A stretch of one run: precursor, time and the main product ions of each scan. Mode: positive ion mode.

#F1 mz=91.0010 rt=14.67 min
strong (>30%): 88.004
medium (5-30%): 78.998 89.002
weak (<5%): 79.996 80.995 83.999 88.118

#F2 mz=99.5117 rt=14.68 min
strong (>30%): 88.003 97.009
medium (5-30%): 77.998 78.999 87.004 88.023 89.002 90.948 96.008 98.006
weak (<5%): 79.019 88.073 91.002 92.949

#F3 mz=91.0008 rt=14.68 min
strong (>30%): 88.004
medium (5-30%): 78.999 89.001
weak (<5%): 76.017 79.997 81.998 83.997 84.946 84.995

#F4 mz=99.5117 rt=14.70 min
strong (>30%): 78.999 87.004 88.004 96.009 97.009 98.006
medium (5-30%): 74.939 77.996 79.993 83.990 88.019 89.001 90.001 95.009 97.029

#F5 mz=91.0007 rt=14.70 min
strong (>30%): 88.004
medium (5-30%): 79.000 79.998 87.089 88.022 89.002 91.001
weak (<5%): 83.995 87.969 88.057 88.943

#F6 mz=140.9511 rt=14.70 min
strong (>30%): 140.950
medium (5-30%): 97.968 98.974 99.980 112.955 113.962 116.985
weak (<5%): 90.948 97.941 98.945 108.965 117.015 117.937 117.974 118.034 118.973 119.952 129.952

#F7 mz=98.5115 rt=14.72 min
strong (>30%): 87.004 96.008
medium (5-30%): 77.998 82.996 83.995 87.123 88.005 90.949 92.998 95.974 97.009
weak (<5%): 77.000 88.022 88.105 89.000 95.009 96.992

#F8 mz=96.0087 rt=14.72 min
strong (>30%): 93.000
medium (5-30%): 77.998 93.999 96.012

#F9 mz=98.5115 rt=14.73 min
strong (>30%): 77.999 87.004 96.009
medium (5-30%): 82.995 86.001 88.003 89.942 90.942 96.033 97.008
weak (<5%): 74.936 77.001 81.999

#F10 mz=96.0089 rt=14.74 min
strong (>30%): 92.999
medium (5-30%): 77.999 87.003 88.992 91.999

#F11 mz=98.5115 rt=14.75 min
strong (>30%): 87.003
medium (5-30%): 77.998 87.098 88.006 88.023 96.009 97.010
weak (<5%): 79.017 81.961 82.993 89.959 90.947 95.010 95.988 96.034

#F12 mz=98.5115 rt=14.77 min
strong (>30%): 77.998 87.003 96.009
medium (5-30%): 88.004
weak (<5%): 79.024 80.996 88.022 89.001 90.953 90.986 97.007

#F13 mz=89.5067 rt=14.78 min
strong (>30%): 87.003
medium (5-30%): 77.998 82.996 88.003
weak (<5%): 78.039 78.995 86.005

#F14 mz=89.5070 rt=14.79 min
strong (>30%): 87.004
medium (5-30%): 77.998
weak (<5%): 76.998 79.000 82.996 86.005 88.005

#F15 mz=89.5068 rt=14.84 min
strong (>30%): 87.004
medium (5-30%): 77.999
weak (<5%): 78.999 82.995 86.005 88.003

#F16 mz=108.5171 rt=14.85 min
strong (>30%): 87.004 96.009
medium (5-30%): 78.000 82.996 86.006 88.023 95.010 97.028 98.014 105.016 106.035
weak (<5%): 77.001 90.987 97.006 97.992 99.945 105.932

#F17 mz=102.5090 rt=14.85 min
strong (>30%): 79.018 88.023
medium (5-30%): 81.998 82.019 87.874 90.944 91.000 97.028 100.025
weak (<5%): 81.933 88.064

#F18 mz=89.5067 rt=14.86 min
strong (>30%): 87.004
medium (5-30%): 77.998
weak (<5%): 82.997 86.006 88.004

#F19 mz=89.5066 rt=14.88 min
strong (>30%): 87.004
medium (5-30%): 77.999 86.006
weak (<5%): 82.996 88.005

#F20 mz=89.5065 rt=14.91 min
strong (>30%): 87.003
medium (5-30%): 77.998
weak (<5%): 77.001 82.995 86.007

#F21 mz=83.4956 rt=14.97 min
strong (>30%): 77.998
medium (5-30%): 77.001 78.931 81.938

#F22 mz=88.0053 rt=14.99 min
strong (>30%): 77.999
medium (5-30%): 78.999

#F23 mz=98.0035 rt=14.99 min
strong (>30%): 86.006 87.003 96.010
medium (5-30%): 77.996 81.935 82.995 88.004 90.952

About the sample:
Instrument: maXis 4G
Run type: blank
Study: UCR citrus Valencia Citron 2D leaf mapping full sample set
